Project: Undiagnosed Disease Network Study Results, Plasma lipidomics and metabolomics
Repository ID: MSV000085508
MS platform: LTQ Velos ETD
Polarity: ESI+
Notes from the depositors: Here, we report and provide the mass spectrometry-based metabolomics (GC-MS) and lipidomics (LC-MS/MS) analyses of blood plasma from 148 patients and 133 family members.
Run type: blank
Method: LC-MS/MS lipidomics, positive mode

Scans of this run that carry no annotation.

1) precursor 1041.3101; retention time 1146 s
283.3466[34]
325.1587[21]
464.2429[19]
522.3018[20]
526.3410[100]
555.3270[38]
577.2541[31]
612.4282[90]
613.3049[39]
618.1578[18]
623.3373[55]
652.5964[86]
683.8593[38]
685.3611[27]
708.1698[53]
750.4175[55]
763.5908[18]
811.6917[25]
814.9207[51]
864.4643[27]
869.4404[30]
953.4134[26]
955.7822[23]
960.0315[42]
967.8611[36]
980.8650[39]
981.9549[44]
994.1966[54]
997.1619[19]
997.9189[50]
1006.1967[47]
1010.2991[66]
1011.8658[31]
1022.7250[25]
1023.5078[56]
1024.7925[90]

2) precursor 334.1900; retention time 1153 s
85.0125[5]
97.0599[26]
99.0872[20]
101.0428[31]
108.9716[23]
111.1251[15]
113.1100[21]
115.0631[37]
123.0790[12]
125.0923[9]
127.1048[13]
131.0486[12]
141.0286[16]
149.1374[22]
157.1609[20]
167.0813[14]
169.1339[17]
171.1660[29]
194.1285[8]
204.1447[14]
206.2169[6]
215.1997[19]
246.1495[14]
271.1595[16]
274.2454[18]
276.1710[13]
283.2348[10]
286.1801[5]
288.1797[10]
289.2005[6]
290.1712[6]
292.1856[9]
299.3052[11]
306.1966[5]
316.2493[80]
317.1456[100]

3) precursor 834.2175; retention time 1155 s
147.0659[2]
149.0447[14]
167.0554[2]
184.0733[4]
207.0316[4]
221.0854[2]
223.0632[42]
224.0638[12]
225.0428[18]
226.0433[5]
266.9989[9]
267.9986[6]
268.9773[1]
281.0506[37]
282.0514[18]
285.0090[29]
286.0095[15]
297.0831[4]
298.0831[2]
299.0613[38]
300.0617[20]
327.9965[1]
341.0174[23]
342.0175[19]
355.0695[100]
356.0701[75]
359.0280[25]
360.0281[16]
371.1007[3]
372.0984[3]
410.7032[1]
415.0326[2]
416.0360[2]
429.0880[8]
430.0892[10]
700.4177[1]

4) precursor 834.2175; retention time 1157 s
147.0656[1]
149.0448[7]
167.0555[1]
207.0323[2]
209.0116[1]
221.0850[2]
223.0634[30]
225.0428[13]
266.9989[9]
268.9775[1]
281.0507[34]
285.0092[26]
297.0815[4]
299.0614[31]
324.9872[1]
339.0373[1]
341.0176[26]
355.0696[100]
359.0280[25]
371.1009[6]
373.0809[1]
415.0357[4]
429.0882[11]

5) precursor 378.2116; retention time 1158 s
85.0994[9]
95.0835[14]
97.0964[22]
99.0620[51]
101.0372[20]
111.1191[24]
112.9788[32]
115.0347[26]
123.0637[17]
125.1476[7]
139.1084[9]
141.1061[24]
142.1100[14]
150.8612[6]
155.0252[6]
157.1155[30]
159.1523[13]
167.1763[5]
169.0697[5]
171.1439[7]
195.1154[6]
237.0485[8]
248.1151[40]
287.2344[5]
290.2477[6]
293.3256[6]
304.1526[9]
318.1587[31]
319.1682[7]
332.0070[5]
336.2690[6]
342.3053[10]
343.2808[20]
360.2516[100]
361.1972[79]
369.7099[8]

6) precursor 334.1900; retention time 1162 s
95.0945[7]
97.0170[18]
99.1150[21]
101.1300[44]
109.1418[19]
111.0796[10]
113.1100[24]
115.1041[23]
129.1122[7]
131.1247[8]
139.1100[11]
141.1860[11]
149.1053[13]
155.1817[7]
157.1029[15]
167.2097[17]
168.9788[39]
171.0795[27]
187.1859[7]
200.0131[7]
203.2425[7]
204.1682[14]
215.1806[38]
220.2061[10]
241.1152[10]
257.2723[8]
274.1534[13]
275.1116[10]
276.1682[9]
288.1754[9]
291.2918[7]
298.2584[14]
299.1569[26]
306.2684[11]
316.2800[86]
317.1225[100]

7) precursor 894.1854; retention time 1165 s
93.9457[4]
147.0653[14]
149.0448[78]
167.0557[8]
168.0550[4]
205.0612[3]
221.0840[30]
225.0425[12]
231.8037[3]
239.0937[12]
265.2939[3]
266.8830[3]
281.0507[15]
285.0110[7]
299.0626[14]
306.3430[4]
312.8631[3]
341.0177[6]
342.1176[3]
344.9713[6]
359.0266[8]
390.6786[3]
400.9837[11]
418.9886[5]
447.9385[4]
460.9500[23]
474.9930[6]
506.8498[3]
534.9688[42]
594.9368[61]
608.9885[12]
656.5549[4]
668.9557[100]
776.8036[3]
811.7258[4]

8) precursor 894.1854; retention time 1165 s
683.0505[1]
757.0912[6]
771.0805[1]
787.1295[1]
845.1099[34]
857.8120[3]
859.1532[100]
861.0546[16]
875.6947[3]
877.0810[69]
877.8134[3]

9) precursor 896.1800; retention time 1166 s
759.0690[4]
773.1627[2]
846.4595[5]
847.1660[30]
859.5481[3]
860.5584[14]
861.2011[100]
863.0571[17]
877.2456[1]
879.0417[80]
879.9521[3]
880.8096[1]

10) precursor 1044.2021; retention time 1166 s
571.4573[1]
581.4029[1]
645.4590[1]
797.2088[1]
831.7640[1]
891.2215[1]
906.2098[3]
947.6454[1]
980.2890[1]
985.7940[1]
993.1708[14]
994.2050[100]
995.1246[2]
995.9264[1]
1008.3890[1]
1010.0670[51]
1011.2297[2]
1012.2050[2]
1026.9178[2]
1028.0402[2]

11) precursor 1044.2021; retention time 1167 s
697.4954[1]
831.2079[1]
891.1976[1]
905.2076[9]
959.5388[1]
979.3748[2]
991.4617[1]
992.7064[23]
993.3174[100]
1007.9296[6]
1009.2432[71]
1010.3182[2]
1011.4692[4]
1016.5951[1]
1025.9265[2]
1027.1992[5]
1028.3107[1]

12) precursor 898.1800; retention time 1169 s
687.0940[2]
759.1791[1]
760.2672[1]
761.2385[4]
767.6230[2]
774.1949[1]
775.2020[3]
789.3757[3]
790.4509[3]
791.1983[10]
792.0211[1]
848.3528[2]
849.2364[35]
861.4264[2]
863.1423[100]
863.8174[5]
865.2528[15]
879.5714[9]
880.6237[25]
881.2860[97]
882.4760[2]
883.4235[1]

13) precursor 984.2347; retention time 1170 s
371.2792[30]
466.4727[25]
563.1351[30]
565.4016[23]
621.6492[22]
711.2742[56]
726.5417[28]
727.2678[33]
741.3173[24]
752.7660[27]
753.6588[27]
792.4866[33]
795.1786[24]
795.8379[34]
810.2184[23]
826.6669[30]
848.6001[32]
851.6889[23]
854.6793[65]
880.3477[27]
885.9657[29]
899.1551[63]
910.9409[25]
921.7054[25]
924.2415[82]
925.0579[33]
926.0989[43]
933.7037[40]
948.2159[32]
949.1281[44]
949.7401[23]
954.3803[47]
962.7116[25]
966.0518[79]
966.8599[100]
967.7246[53]

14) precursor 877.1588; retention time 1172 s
339.9958[5]
401.0477[4]
475.5213[4]
483.2805[4]
519.3732[5]
531.4560[3]
535.1047[5]
577.5985[18]
603.5392[12]
609.8483[4]
631.4460[4]
633.5579[3]
645.7031[4]
683.1798[7]
689.4937[6]
691.6571[5]
706.1306[4]
743.7832[4]
746.5878[3]
747.6647[7]
757.1523[7]
771.1027[100]
772.1411[7]
787.1473[88]
787.9905[5]
788.9702[19]
789.6702[10]
792.4380[4]
816.9028[6]
817.6370[10]
841.5593[3]
845.2667[34]
858.6639[22]
859.4191[85]
860.3342[25]
861.2352[7]

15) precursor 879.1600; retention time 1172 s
224.2309[4]
361.8018[5]
449.3753[5]
463.4634[6]
475.1813[5]
481.2339[6]
560.7723[5]
597.6382[6]
635.4994[7]
639.6937[6]
649.1377[7]
704.5938[9]
723.0832[5]
749.5568[12]
759.0809[12]
765.6923[5]
771.0490[6]
772.4767[21]
773.2283[63]
774.7811[4]
787.1371[10]
788.0728[9]
789.0616[100]
789.9863[7]
791.1356[15]
792.8661[8]
821.4824[5]
833.8031[5]
835.6229[12]
843.4568[15]
845.7386[5]
847.0585[27]
860.5592[13]
861.2545[87]
862.1250[10]
863.0825[11]

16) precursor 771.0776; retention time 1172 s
91.0570[1]
147.0656[10]
149.0448[60]
167.0552[10]
207.0322[2]
221.0843[25]
225.0429[9]
239.0949[9]
266.9995[1]
281.0508[12]
285.0089[4]
299.0614[12]
326.9662[3]
341.0176[3]
344.9762[4]
355.0709[2]
359.0284[3]
400.9841[8]
415.0370[2]
418.9962[2]
460.9512[39]
475.0036[5]
478.9653[2]
520.9185[2]
534.9709[4]
549.0143[1]
592.9645[1]
594.9365[100]
608.9885[10]
612.9492[4]
666.9753[1]
683.0057[3]

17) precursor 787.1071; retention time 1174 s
184.0148[79]
185.0302[12]
251.1480[9]
311.1469[11]
341.1765[9]
423.3754[9]
425.3246[13]
481.4252[12]
485.2951[13]
541.3835[10]
543.3607[11]
555.3801[12]
557.4733[13]
597.4914[10]
599.3978[9]
656.7076[13]
657.5663[27]
683.1009[19]
687.6533[10]
689.4412[10]
698.8439[14]
699.6818[12]
702.4633[11]
713.5591[11]
725.2485[9]
726.3579[23]
727.5840[31]
729.2816[25]
741.4265[11]
743.3167[14]
751.2817[9]
757.2091[9]
768.8531[57]
769.6721[71]
770.6650[15]
771.3212[100]

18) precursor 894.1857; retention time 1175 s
757.2071[1]
770.6508[2]
771.3239[14]
785.7237[1]
787.1389[40]
787.8599[2]
789.1464[2]
845.2404[8]
859.2795[11]
861.1769[6]
875.5723[10]
876.6124[35]
877.2864[100]
878.4957[4]
879.3774[1]

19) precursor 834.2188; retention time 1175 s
149.0448[6]
207.0322[2]
209.0121[1]
221.0849[1]
223.0634[29]
225.0428[15]
266.9990[10]
281.0506[33]
285.0092[31]
297.0814[3]
299.0614[30]
324.9856[1]
339.0388[1]
341.0176[20]
355.0697[100]
359.0280[21]
371.1005[4]
373.0798[1]
415.0362[2]
429.0883[8]

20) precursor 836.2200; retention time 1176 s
147.0651[2]
149.0450[8]
207.0332[4]
223.0634[42]
224.0636[7]
225.0445[18]
226.0432[4]
227.0386[4]
266.9996[12]
268.0012[4]
268.9950[4]
281.0507[33]
282.0510[14]
283.0481[14]
285.0093[34]
286.0083[11]
287.0069[12]
297.0809[3]
299.0613[30]
300.0614[12]
301.0591[13]
341.0174[18]
342.0190[7]
343.0149[10]
355.0695[100]
356.0701[45]
357.0674[62]
359.0284[17]
360.0285[8]
361.0255[13]
371.1016[5]
373.1036[3]
429.0892[5]
430.0885[3]
431.0855[5]
793.8882[2]

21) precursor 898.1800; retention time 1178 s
460.7766[1]
465.4028[1]
507.3557[1]
552.5295[1]
608.3920[1]
687.0966[1]
768.5105[2]
773.0948[2]
774.1441[3]
775.1877[8]
781.5510[1]
789.4352[4]
790.2327[5]
791.1456[30]
813.4926[1]
837.7430[2]
838.8071[4]
840.6271[1]
849.1570[6]
851.4154[1]
861.5870[1]
862.6240[2]
863.3224[4]
865.3130[2]
879.7563[9]
881.1033[100]
882.2578[2]

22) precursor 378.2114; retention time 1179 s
85.0791[11]
97.0846[19]
99.1011[37]
101.1040[18]
109.0756[5]
111.0753[23]
113.1037[18]
115.1191[26]
123.1147[13]
137.1778[6]
139.1122[5]
140.9913[20]
142.1225[6]
153.1883[4]
155.1174[7]
157.1891[30]
159.0982[6]
171.1139[8]
174.1432[4]
191.2213[9]
195.1892[9]
231.0574[13]
248.0845[22]
301.2257[5]
302.3575[4]
315.2730[11]
318.0406[20]
319.0628[8]
320.2686[10]
327.3065[5]
332.3897[7]
336.3558[5]
342.1168[9]
343.2039[24]
360.3450[100]
361.2145[66]

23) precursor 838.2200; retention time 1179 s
133.0162[7]
149.0434[8]
176.1692[8]
223.0635[39]
224.0632[19]
225.0594[22]
266.9964[10]
268.0015[7]
268.9970[12]
281.0505[26]
282.0500[21]
283.0481[31]
283.2622[15]
284.0478[13]
285.0078[29]
286.0085[14]
287.0064[25]
299.0614[30]
300.0606[14]
301.0587[26]
302.0572[9]
341.0155[13]
342.0215[12]
343.0155[15]
344.0188[12]
355.0693[65]
356.0696[43]
357.0673[100]
358.0687[35]
359.0634[31]
360.0298[11]
361.0267[21]
434.9855[8]
465.9564[7]
565.2298[7]
655.8293[9]

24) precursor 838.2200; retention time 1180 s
266.9529[15]
268.9745[16]
270.9904[9]
283.2458[14]
285.0035[10]
287.0839[12]
341.1188[11]
342.0098[11]
343.1426[32]
344.0177[13]
355.1159[31]
356.1641[46]
357.1218[56]
358.0731[23]
359.0628[31]
371.0908[51]
372.1318[58]
373.0874[100]
374.0946[39]
375.0889[39]
429.1536[26]
430.2007[26]
431.1334[73]
432.2186[32]
433.1255[38]
445.1237[29]
446.1197[33]
447.1295[78]
448.1571[36]
449.1101[59]
450.1285[11]
523.1712[9]
708.4734[8]
778.6727[11]
820.1396[16]
820.9094[12]

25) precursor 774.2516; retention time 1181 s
149.0448[12]
184.0729[6]
207.0313[2]
221.0864[2]
223.0631[14]
225.0431[9]
232.7532[1]
266.9988[12]
281.0504[18]
285.0089[33]
299.0614[19]
324.9863[1]
341.0172[33]
355.0695[100]
359.0279[30]
371.1009[4]
415.0342[2]
429.0874[11]
597.9329[3]
616.8798[1]
672.4782[1]

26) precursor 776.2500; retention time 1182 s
101.0902[4]
149.0443[18]
171.1123[4]
223.0628[22]
225.0440[17]
266.9992[14]
281.0510[19]
282.0543[9]
283.0457[8]
285.0095[40]
286.0085[17]
287.0069[19]
299.0618[18]
300.0613[8]
341.0182[28]
342.0177[13]
343.0141[24]
343.7538[5]
355.0692[100]
356.0708[59]
357.0672[97]
359.0274[29]
359.9453[5]
360.0295[16]
361.0254[26]
400.6512[5]
431.0882[8]
499.6508[4]
549.0528[4]
568.9410[5]
653.3829[4]

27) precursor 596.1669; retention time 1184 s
147.0656[3]
149.0449[15]
167.0552[2]
221.0845[29]
225.0430[3]
239.0948[11]
266.9991[8]
268.9777[1]
281.0510[18]
285.0094[25]
299.0616[16]
326.9657[2]
339.0391[1]
341.0529[2]
344.9765[4]
355.0698[100]
400.9846[14]
415.0364[10]
418.9956[5]
489.0553[2]

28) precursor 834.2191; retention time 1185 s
117.8624[2]
149.0450[6]
170.2100[2]
171.9288[2]
207.0319[4]
221.0858[2]
223.0631[37]
225.0427[18]
266.9991[12]
281.0505[45]
283.0312[3]
285.0092[40]
299.0615[42]
307.3424[2]
341.0178[15]
355.0694[100]
359.0277[17]
371.1024[4]
400.2229[2]
412.1469[2]
415.0389[3]
421.9866[2]
429.0860[5]
456.3024[2]
471.5742[3]
535.2316[2]

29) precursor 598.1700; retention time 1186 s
147.0656[5]
149.0448[32]
151.0416[5]
167.0552[5]
221.0843[44]
222.0842[12]
223.0808[15]
225.0426[4]
239.0946[15]
240.0955[5]
241.0912[7]
266.9991[10]
267.9985[5]
268.9960[9]
281.0508[18]
282.0511[8]
283.0479[16]
285.0093[35]
286.0095[16]
287.0063[25]
299.0616[19]
300.0620[8]
301.0582[14]
328.9626[4]
344.9756[5]
346.9749[5]
355.0697[71]
356.0704[46]
357.0674[100]
400.9837[7]
401.9839[9]
402.9821[22]
415.0380[4]
416.0364[4]
417.0341[12]
420.9940[7]

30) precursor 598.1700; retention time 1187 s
221.1107[4]
222.1111[2]
223.0923[2]
267.0223[1]
281.0517[5]
282.0459[3]
283.0495[3]
355.1405[75]
356.1154[66]
357.0486[100]
357.9223[1]
417.0079[1]
578.1076[3]
579.1157[9]
581.5236[1]

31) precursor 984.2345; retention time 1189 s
415.1125[21]
435.2153[24]
445.1866[19]
502.5433[29]
552.1937[28]
609.4125[18]
637.1425[22]
684.2476[25]
689.6277[20]
711.0198[43]
714.2352[27]
720.5917[18]
740.5883[16]
742.4417[28]
762.2568[16]
769.5859[23]
796.5889[18]
811.8386[18]
819.9992[27]
853.6301[17]
854.6776[30]
868.0713[21]
877.7219[17]
895.9272[96]
899.2797[29]
922.9393[18]
923.9305[24]
924.7523[48]
926.8806[17]
947.9547[28]
949.2144[51]
950.7917[26]
956.9271[29]
965.8336[89]
966.7784[100]
968.1279[35]

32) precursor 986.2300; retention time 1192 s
489.2436[29]
544.5241[26]
639.4722[25]
652.5450[22]
654.6288[20]
668.5735[19]
682.3224[19]
683.5928[28]
699.4671[23]
713.2733[24]
741.5189[21]
742.7405[18]
744.5446[28]
775.8046[27]
779.5052[20]
784.4771[24]
797.9628[32]
812.4606[22]
842.7121[23]
844.3741[21]
855.2939[25]
856.5741[19]
867.5685[20]
901.3586[25]
905.7214[24]
923.1469[19]
926.0555[29]
926.9655[19]
927.8314[26]
928.8389[26]
942.1803[37]
950.3442[34]
951.5431[37]
968.1441[82]
969.0463[100]
970.0151[74]

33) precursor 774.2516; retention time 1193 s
147.0650[1]
149.0447[7]
167.0553[2]
207.0320[1]
221.0844[3]
223.0634[14]
225.0427[9]
266.9986[9]
268.9756[1]
281.0507[23]
285.0091[27]
297.0826[3]
299.0613[22]
324.9873[1]
326.9673[1]
339.0378[1]
341.0175[26]
355.0695[100]
359.0280[27]
371.1008[5]
373.0817[1]
415.0357[3]
429.0883[9]

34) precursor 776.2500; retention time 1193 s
149.0448[13]
221.0847[7]
223.0635[20]
224.0634[6]
225.0441[11]
226.2013[3]
266.9995[11]
267.9980[5]
268.9935[7]
281.0508[33]
282.0512[11]
283.0478[13]
285.0095[33]
286.0100[13]
287.0063[18]
297.0810[3]
299.0613[30]
300.0621[10]
301.0580[12]
324.9875[3]
341.0172[28]
342.0176[14]
343.0140[23]
355.0695[100]
356.0699[50]
357.0674[85]
359.0276[25]
360.0284[11]
361.0266[23]
371.0998[4]
373.0977[3]
415.0331[3]
417.0339[3]
429.0869[8]
430.0915[4]
431.0864[11]

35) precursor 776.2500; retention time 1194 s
223.0497[6]
225.0699[4]
267.0054[7]
269.0320[6]
281.0526[19]
282.0770[8]
283.0751[13]
285.0497[5]
297.0577[23]
298.0808[13]
299.0588[18]
341.0526[7]
342.0585[4]
343.0677[6]
355.0882[50]
356.0623[28]
357.0909[47]
371.1211[83]
372.1224[41]
373.1132[72]
429.1048[18]
430.0820[17]
431.1108[33]
445.1342[65]
446.1421[43]
447.1461[100]
503.1542[4]
504.1830[4]
505.1622[7]
519.1209[13]
520.1952[16]
521.1825[33]
595.2437[7]
669.2012[4]
727.1712[9]
759.5338[3]

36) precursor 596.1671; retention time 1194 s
147.0656[2]
149.0448[15]
167.0554[2]
221.0842[29]
225.0429[2]
239.0946[11]
266.9987[8]
268.9798[1]
281.0508[17]
285.0092[25]
299.0614[15]
326.9659[2]
341.0517[2]
344.9763[4]
355.0696[100]
373.0825[1]
400.9844[14]
415.0359[10]
418.9950[5]
489.0543[2]

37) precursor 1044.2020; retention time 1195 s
331.3624[20]
455.0441[19]
566.4657[17]
579.5740[20]
695.4989[18]
718.5163[17]
754.6937[24]
813.5035[24]
829.8946[36]
853.6660[18]
855.5651[23]
857.6157[24]
884.7463[20]
905.2525[18]
912.8047[21]
913.6434[19]
914.6266[20]
919.2328[18]
929.6147[26]
949.9548[17]
955.9377[33]
959.2502[46]
962.6907[18]
970.6000[19]
981.6165[28]
983.8824[71]
984.8040[68]
985.9479[17]
992.9843[51]
997.0652[17]
1008.3688[21]
1009.1500[70]
1012.8530[21]
1025.9219[100]
1026.8241[66]
1027.8872[45]

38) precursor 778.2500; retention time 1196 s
145.8384[6]
149.0451[12]
215.0700[6]
223.0637[14]
225.0586[11]
250.9299[6]
268.9958[9]
281.0508[18]
282.0511[12]
283.0470[16]
285.0090[16]
286.0074[12]
287.0067[24]
288.0097[8]
299.0606[11]
300.0642[9]
301.0578[18]
302.0606[8]
341.0205[9]
342.0173[7]
343.0132[20]
345.0083[9]
355.0697[34]
356.0685[42]
357.0670[100]
358.0670[30]
359.0608[19]
360.0289[11]
361.0245[25]
362.0253[13]
362.1434[6]
431.0813[9]
432.8374[6]
521.3972[6]

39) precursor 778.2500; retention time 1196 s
281.0848[9]
282.0590[11]
283.1210[19]
284.0571[8]
297.0131[21]
298.0859[9]
299.0560[27]
300.0444[17]
301.0789[14]
343.0123[13]
355.0486[26]
356.0699[24]
357.0509[54]
358.0331[27]
359.1028[30]
371.0673[57]
372.1291[45]
373.0665[99]
374.1001[50]
375.0890[32]
429.0702[12]
430.0916[10]
431.1686[48]
432.1110[20]
433.0880[27]
445.1550[26]
446.1828[32]
447.1261[100]
448.1050[57]
449.1313[68]
520.2326[8]
521.1427[33]
522.2211[24]
523.1367[26]
729.1815[9]
760.5676[15]

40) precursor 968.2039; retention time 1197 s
269.0540[1]
567.5118[2]
595.0566[2]
611.2798[1]
641.3995[3]
651.4763[2]
667.2944[1]
707.7098[1]
709.3610[2]
739.6901[1]
781.4976[3]
811.4894[1]
831.8260[3]
838.5494[1]
839.6091[3]
845.1563[4]
846.1566[32]
853.8915[1]
860.1546[2]
861.3723[24]
862.2017[100]
863.2217[2]
869.6835[2]
881.1236[2]
884.5187[2]
895.7192[1]
906.6028[2]
908.7059[2]
909.7632[4]
911.6846[1]
920.3036[3]
934.0345[3]
950.7416[7]
951.5392[10]
952.1812[20]
952.9827[4]
